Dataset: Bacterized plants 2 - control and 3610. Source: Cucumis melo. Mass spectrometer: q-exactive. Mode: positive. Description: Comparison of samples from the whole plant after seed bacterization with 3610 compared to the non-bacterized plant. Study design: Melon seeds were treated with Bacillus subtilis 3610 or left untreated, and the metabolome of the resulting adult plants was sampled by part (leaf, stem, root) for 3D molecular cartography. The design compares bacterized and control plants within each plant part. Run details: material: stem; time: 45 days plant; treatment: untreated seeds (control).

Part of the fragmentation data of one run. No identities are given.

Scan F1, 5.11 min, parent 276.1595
strong (>30%): 276.1599
weak (<5%): 226.0361 220.1786 266.9492 252.0818

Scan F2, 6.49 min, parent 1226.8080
strong (>30%): 237.1122 209.1174 293.1745
medium (5-30%): 219.1746 181.0499 191.1065 163.1120
weak (<5%): 219.1018 259.1696 819.4584 153.0548 265.1793 834.3253 997.3248 181.1217 393.9387 116.0126 415.1784 160.2068

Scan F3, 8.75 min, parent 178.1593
strong (>30%): 178.1590
medium (5-30%): 119.0491 88.0216 131.9744 91.0542
weak (<5%): 172.9525 159.9692 113.9634 121.0889 137.8261 79.0006
